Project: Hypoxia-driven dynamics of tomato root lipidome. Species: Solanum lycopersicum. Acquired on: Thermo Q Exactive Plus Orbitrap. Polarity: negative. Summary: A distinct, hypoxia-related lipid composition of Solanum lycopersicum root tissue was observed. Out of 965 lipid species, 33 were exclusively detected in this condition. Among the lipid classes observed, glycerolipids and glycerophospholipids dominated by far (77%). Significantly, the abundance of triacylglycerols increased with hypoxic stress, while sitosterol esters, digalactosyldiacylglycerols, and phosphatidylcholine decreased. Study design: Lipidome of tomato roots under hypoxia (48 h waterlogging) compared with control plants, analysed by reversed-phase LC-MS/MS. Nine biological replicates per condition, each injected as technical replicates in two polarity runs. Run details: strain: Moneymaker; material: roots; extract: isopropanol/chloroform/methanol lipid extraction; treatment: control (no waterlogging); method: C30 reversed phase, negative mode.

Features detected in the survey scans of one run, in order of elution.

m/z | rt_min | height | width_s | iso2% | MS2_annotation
159.9746 | 6.80 | 4.6e6 | 41 | - |
156.9800 | 6.80 | 2.1e6 | 38 | 13 |
387.2478 | 6.83 | 1.3e7 | 17 | 4 |
433.2531 | 6.83 | 1.2e6 | 17 | - |
547.2306 | 6.85 | 9.3e5 | 17 | 8 |
501.2408 | 6.88 | 9.8e5 | 19 | - |
112.9842 | 7.04 | 2.2e7 | 21 | - |
426.1719 | 7.09 | 1.8e6 | 17 | 5 |
381.1741 | 7.09 | 1.8e6 | 17 | 3 |
601.3837 | 7.12 | 7.5e6 | 19 | 8 |
647.3893 | 7.12 | 1.9e6 | 17 | 12 |
134.8934 | 7.12 | 1.5e6 | 21 | - |
761.3666 | 7.12 | 9.7e5 | 21 | 18 |
447.3329 | 7.23 | 6.3e6 | 21 | 5 |
515.3198 | 7.23 | 1.6e6 | 10 | 5 |
499.3643 | 7.25 | 1.2e6 | 22 | 5 | C28H51O7-
100.9322 | 7.39 | 5.4e6 | 11 | - |
112.9842 | 7.47 | 2.4e7 | 26 | - |
113.9249 | 7.60 | 1.2e6 | 75 | - |
465.3045 | 7.60 | 1.1e6 | 10 | - |
115.9194 | 7.63 | 2.4e7 | 206 | - |
100.9322 | 7.63 | 6.0e6 | 29 | - |
134.8935 | 7.63 | 1.4e6 | 19 | - |
133.9224 | 7.63 | 1.0e6 | 18 | - |
477.2946 | 7.68 | 2.2e7 | 16 | 4 |
523.3001 | 7.68 | 3.0e6 | 16 | 4 |
491.3205 | 7.68 | 1.6e6 | 10 | - |
591.2878 | 7.68 | 1.5e6 | 16 | - |
547.3432 | 7.68 | 1.4e6 | 14 | - |
637.2777 | 7.68 | 1.1e6 | 18 | 14 |
487.3002 | 7.86 | 1.1e6 | 18 | - |
401.2633 | 7.89 | 4.0e6 | 13 | 4 |
112.9842 | 7.94 | 2.4e7 | 21 | - |
100.9322 | 8.26 | 4.7e6 | 22 | - |
547.3432 | 8.32 | 9.9e5 | 13 | 10 |
493.3359 | 8.85 | 2.7e6 | 16 | 4 |
100.9322 | 8.88 | 5.9e6 | 30 | - |
415.2791 | 8.88 | 2.7e6 | 13 | 4 |
428.1872 | 8.88 | 1.5e6 | 13 | 5 |
133.9224 | 8.88 | 1.0e6 | 10 | - |
116.9272 | 8.90 | 1.3e7 | 531 | - |
117.9273 | 8.90 | 1.5e6 | 523 | - |
134.8934 | 8.90 | 1.4e6 | 16 | - |
117.9350 | 8.93 | 1.5e6 | 374 | - |
113.9249 | 8.93 | 1.1e6 | 53 | - |
158.9745 | 8.96 | 3.0e7 | 18 | - |
383.1897 | 8.96 | 2.0e6 | 13 | - |
115.9194 | 9.25 | 2.0e7 | 56 | - |
100.9322 | 9.25 | 5.1e6 | 43 | - |
669.4463 | 9.33 | 4.1e6 | 16 | 13 |
715.4520 | 9.33 | 1.3e6 | 16 | 15 |
536.3723 | 9.41 | 3.6e6 | 14 | 6 |
736.4928 | 9.44 | 2.0e6 | 10 | 11 | C41H72NO8P [M-H]-
789.4800 | 9.44 | 1.7e6 | 11 | 15 |
409.3114 | 9.49 | 5.5e6 | 11 | 5 |
112.9842 | 9.54 | 2.4e7 | 32 | - |
212.9104 | 9.54 | 9.8e5 | 403 | - |
158.9745 | 9.68 | 1.7e7 | 32 | - |
515.3314 | 9.68 | 1.4e6 | 13 | 5 |
429.2945 | 9.81 | 1.6e7 | 11 | 4 |
475.3001 | 9.81 | 2.5e6 | 11 | 4 |
543.2876 | 9.81 | 1.0e6 | 13 | - |
589.2775 | 9.81 | 9.2e5 | 14 | 11 |
158.9745 | 9.89 | 1.7e7 | 14 | - |
112.9842 | 9.92 | 3.0e7 | 42 | - |
113.9249 | 9.94 | 9.4e5 | 45 | - |
791.4956 | 9.97 | 2.2e6 | 11 | 16 |
822.5295 | 10.21 | 9.4e6 | 14 | 14 | PC 36:6, C44H76NO8P [M+HCOO]-
117.0180 | 10.24 | 1.4e6 | 6 | - |
131.0338 | 10.24 | 1.4e6 | 6 | - |
855.5033 | 10.29 | 1.9e6 | 10 | 15 | PI 36:5, C45H77O13P [M-H]-
981.5796 | 10.32 | 5.0e6 | 14 | 20 |
738.5085 | 10.40 | 4.2e6 | 8 | 11 |
100.9322 | 10.40 | 4.0e6 | 24 | - |
134.8934 | 10.43 | 9.9e5 | 50 | - |
212.9104 | 10.45 | 1.1e6 | 53 | - |
545.3572 | 10.51 | 3.1e7 | 11 | 6 |
591.3629 | 10.51 | 7.2e6 | 11 | 7 |
659.3506 | 10.53 | 1.4e6 | 10 | 9 |
705.3402 | 10.53 | 1.1e6 | 13 | 14 |
734.4771 | 10.61 | 9.1e6 | 13 | 12 | C41H70NO8P [M-H]-
355.3220 | 10.61 | 1.8e6 | 11 | 3 |
767.4871 | 10.75 | 1.0e6 | 11 | 13 |
100.9322 | 10.77 | 4.3e6 | 13 | - |
764.4877 | 10.80 | 1.6e6 | 13 | 13 |
443.3104 | 10.83 | 1.2e6 | 13 | 5 |
798.5296 | 10.91 | 1.1e6 | 14 | 17 |
144.9223 | 10.96 | 1.2e7 | 55 | - |
100.9322 | 10.96 | 4.5e6 | 8 | - |
145.9225 | 10.96 | 1.4e6 | 55 | - |
116.9196 | 10.99 | 2.1e6 | 53 | - |
112.9842 | 11.04 | 2.5e7 | 43 | - |
116.9272 | 11.07 | 1.1e7 | 55 | - |
117.9350 | 11.07 | 1.4e6 | 53 | - |
258.9008 | 11.07 | 9.2e5 | 51 | - |
115.9194 | 11.10 | 1.9e7 | 53 | 7 |
158.9745 | 11.10 | 1.9e7 | 37 | 1 |
132.9222 | 11.10 | 6.7e6 | 53 | - |
100.9322 | 11.10 | 4.9e6 | 10 | - |
159.9746 | 11.10 | 2.1e6 | 53 | - |
